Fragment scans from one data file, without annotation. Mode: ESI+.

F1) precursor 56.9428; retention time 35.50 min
41.026(2)
42.034(11)
56.942(100)

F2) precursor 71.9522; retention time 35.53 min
40.033(3)
42.034(26)
44.050(22)
55.055(10)
55.935(32)
55.958(11)
56.050(34)
57.058(60)
71.952(100)

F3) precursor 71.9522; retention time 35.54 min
42.034(18)
43.020(8)
44.049(6)
53.040(7)
55.054(16)
55.934(30)
55.958(5)
56.049(12)
57.058(33)
71.952(100)

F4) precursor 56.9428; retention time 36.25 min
55.935(100)
56.050(16)
56.942(37)
56.965(24)
57.044(2)
57.053(1)

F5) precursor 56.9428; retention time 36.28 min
55.934(100)
56.050(16)
56.942(23)
56.965(28)
56.992(1)
57.053(4)

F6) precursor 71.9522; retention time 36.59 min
42.035(19)
44.050(32)
55.054(27)
55.935(16)
55.957(18)
56.050(18)
56.253(2)
57.057(24)
57.090(2)
71.952(100)

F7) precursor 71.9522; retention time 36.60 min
42.033(3)
42.378(2)
44.050(12)
55.054(37)
55.935(20)
55.957(24)
56.049(12)
56.965(3)
57.057(35)
71.951(100)

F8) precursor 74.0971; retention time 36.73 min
41.958(16)
42.033(11)
44.050(61)
46.065(100)
46.227(5)
46.508(7)
57.936(5)
57.952(4)

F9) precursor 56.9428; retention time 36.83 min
42.035(8)
56.942(100)

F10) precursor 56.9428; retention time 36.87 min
41.027(7)
56.943(100)

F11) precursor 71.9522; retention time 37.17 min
42.033(8)
44.050(26)
53.039(9)
55.055(34)
55.935(21)
55.956(5)
56.050(4)
57.058(25)
70.065(4)
71.952(100)

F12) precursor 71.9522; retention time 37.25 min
42.038(8)
44.014(8)
44.991(10)
53.038(8)
55.054(6)
55.934(18)
55.957(13)
56.049(7)
57.057(33)
71.952(100)

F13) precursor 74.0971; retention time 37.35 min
41.956(9)
42.034(31)
44.050(50)
45.056(10)
46.065(100)
49.988(10)
55.934(8)
56.935(7)
57.045(18)
74.096(31)

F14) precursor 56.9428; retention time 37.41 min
54.938(7)
56.942(100)

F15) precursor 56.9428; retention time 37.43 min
41.038(2)
56.942(100)

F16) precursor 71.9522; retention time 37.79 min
42.034(28)
44.050(25)
55.054(14)
55.935(8)
56.050(36)
56.078(1)
57.057(12)
70.063(2)
71.952(100)

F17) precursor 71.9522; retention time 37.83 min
42.034(9)
44.049(2)
44.991(4)
55.056(9)
55.934(13)
55.956(2)
56.049(6)
57.058(25)
71.952(100)

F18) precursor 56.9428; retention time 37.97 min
42.035(7)
56.942(100)

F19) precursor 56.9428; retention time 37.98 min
55.935(100)
56.050(10)
56.943(29)
56.965(19)
57.046(2)
57.053(2)

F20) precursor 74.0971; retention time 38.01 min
42.034(26)
44.050(100)
45.057(8)
46.065(70)
49.987(4)
56.935(40)
57.045(12)
57.935(20)
59.072(10)
74.096(4)

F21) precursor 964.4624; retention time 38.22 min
86.097(3)
388.134(2)
407.228(5)
558.239(6)
643.326(3)
671.325(12)
672.321(2)
799.380(21)
800.383(3)
964.459(100)

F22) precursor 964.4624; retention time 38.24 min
86.099(3)
500.230(3)
558.232(5)
671.319(19)
799.382(28)
800.375(4)
842.436(3)
946.442(5)
947.430(3)
964.460(100)

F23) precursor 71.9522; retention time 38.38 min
42.034(12)
43.042(3)
44.051(17)
55.055(9)
55.935(17)
55.957(13)
56.048(6)
57.057(36)
70.064(3)
71.952(100)

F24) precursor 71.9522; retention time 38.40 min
42.034(24)
44.050(44)
53.040(10)
55.054(24)
55.935(12)
55.958(20)
56.049(14)
57.057(16)
70.064(8)
71.952(100)

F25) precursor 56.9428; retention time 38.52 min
41.040(6)
42.034(6)
56.942(100)

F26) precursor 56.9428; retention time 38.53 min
55.935(100)
56.050(17)
56.942(16)
56.965(18)
57.046(2)
57.068(1)

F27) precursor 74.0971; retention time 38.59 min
41.958(16)
42.035(6)
44.050(62)
44.537(3)
46.066(100)
56.936(27)
74.096(35)

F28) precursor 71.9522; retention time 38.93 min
40.037(1)
42.033(5)
44.050(13)
53.038(1)
55.055(7)
55.934(16)
55.958(16)
56.049(5)
57.058(20)
71.952(100)

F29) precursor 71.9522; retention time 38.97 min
42.034(19)
43.018(3)
44.047(1)
55.053(12)
55.842(1)
55.934(10)
55.957(4)
56.050(7)
57.056(4)
71.952(100)

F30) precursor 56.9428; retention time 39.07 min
54.034(4)
56.942(100)

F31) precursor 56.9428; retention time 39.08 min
42.033(6)
56.942(100)

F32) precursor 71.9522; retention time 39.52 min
42.033(11)
44.049(10)
53.041(3)
55.055(18)
55.934(30)
55.957(14)
56.049(13)
57.057(45)
57.133(2)
71.952(100)

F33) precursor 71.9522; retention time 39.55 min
42.035(14)
43.055(4)
44.050(13)
55.054(10)
55.935(13)
55.958(16)
56.048(8)
57.057(44)
70.064(5)
71.951(100)

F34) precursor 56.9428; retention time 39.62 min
41.027(5)
42.011(5)
56.942(100)

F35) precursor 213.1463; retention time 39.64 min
55.019(42)
58.063(16)
84.080(39)
85.062(20)
94.042(16)
97.102(19)
125.095(18)
132.952(18)
185.040(21)
213.146(100)

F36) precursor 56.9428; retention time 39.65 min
41.039(8)
56.941(100)

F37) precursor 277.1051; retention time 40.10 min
43.017(23)
55.053(21)
147.080(17)
152.061(19)
168.866(16)
169.934(25)
200.964(19)
217.070(33)
233.103(16)
277.105(100)

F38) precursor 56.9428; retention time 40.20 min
42.034(3)
56.942(100)

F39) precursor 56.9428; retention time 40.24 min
41.025(5)
41.040(9)
54.936(8)
56.942(100)

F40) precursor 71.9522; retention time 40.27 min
40.279(2)
42.033(8)
43.019(8)
43.042(3)
53.039(2)
55.055(16)
55.934(24)
55.957(4)
57.057(24)
71.952(100)

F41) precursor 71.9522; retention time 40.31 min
42.034(4)
44.013(3)
55.018(6)
55.055(5)
55.935(23)
55.957(14)
56.049(5)
57.057(39)
57.297(2)
71.952(100)

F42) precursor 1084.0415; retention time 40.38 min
70.066(1)
86.096(2)
723.022(2)
723.357(1)
886.924(1)
971.974(1)
1084.037(100)

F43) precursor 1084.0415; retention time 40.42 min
86.097(2)
464.190(1)
556.293(1)
723.033(1)
887.419(2)
972.470(1)
1011.327(1)
1047.631(1)
1076.044(1)
1084.037(100)

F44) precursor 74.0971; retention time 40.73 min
42.036(23)
44.050(16)
44.401(4)
46.066(100)
46.168(5)
46.369(2)
56.935(15)
58.047(7)
64.471(2)
74.097(47)

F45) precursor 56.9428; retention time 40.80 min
55.935(100)
55.975(1)
56.050(13)
56.942(26)
56.965(20)
57.053(4)

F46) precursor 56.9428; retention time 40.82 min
55.935(100)
56.050(11)
56.942(21)
56.965(14)
57.052(2)

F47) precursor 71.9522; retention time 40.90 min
42.035(13)
43.017(1)
44.051(3)
53.038(11)
55.934(13)
55.958(9)
56.051(12)
56.413(2)
57.058(40)
71.952(100)

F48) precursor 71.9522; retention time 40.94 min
42.036(8)
44.050(8)
55.054(10)
55.935(5)
55.956(6)
56.012(1)
56.050(13)
57.058(30)
70.066(1)
71.952(100)

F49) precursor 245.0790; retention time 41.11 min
54.938(44)
59.029(62)
91.053(60)
112.898(42)
145.065(55)
145.100(43)
168.867(100)
171.855(84)
199.126(48)
227.082(48)

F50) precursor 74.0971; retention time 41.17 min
41.958(20)
42.033(12)
43.056(4)
44.050(25)
45.059(15)
46.066(100)
49.987(16)
55.933(4)
56.935(19)
74.096(10)

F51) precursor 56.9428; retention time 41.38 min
41.038(3)
56.942(100)

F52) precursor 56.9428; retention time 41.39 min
40.031(2)
42.034(8)
56.942(100)

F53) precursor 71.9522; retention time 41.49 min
42.034(9)
43.953(3)
44.050(12)
44.555(2)
55.054(25)
55.935(11)
55.957(12)
56.051(8)
57.057(18)
71.952(100)

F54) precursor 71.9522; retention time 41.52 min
42.034(11)
44.050(20)
55.056(15)
55.935(7)
55.957(8)
56.050(18)
56.079(1)
57.057(9)
71.952(100)

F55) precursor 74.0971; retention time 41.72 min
42.033(5)
44.050(19)
46.066(100)
49.986(7)
56.935(15)
58.063(9)
74.097(7)

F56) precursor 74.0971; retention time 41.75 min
42.035(9)
44.049(4)
46.065(100)
46.327(3)
56.935(21)
56.965(19)
57.941(6)
74.095(27)

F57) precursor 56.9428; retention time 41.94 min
41.026(5)
56.942(100)

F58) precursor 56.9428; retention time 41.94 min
41.027(4)
42.034(14)
56.942(100)

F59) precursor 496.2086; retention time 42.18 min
166.086(10)
243.113(8)
255.112(7)
284.115(6)
285.123(64)
286.125(6)
301.118(27)
302.125(12)
303.133(100)
304.138(5)

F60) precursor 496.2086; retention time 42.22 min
166.086(9)
243.114(4)
255.113(9)
284.112(5)
285.123(70)
286.127(9)
301.119(27)
302.125(9)
303.134(100)
304.136(6)

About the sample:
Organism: Homo sapiens
Instrument: 6545 Q-TOF LC/MS
Dose: 25 uL injection
Dataset: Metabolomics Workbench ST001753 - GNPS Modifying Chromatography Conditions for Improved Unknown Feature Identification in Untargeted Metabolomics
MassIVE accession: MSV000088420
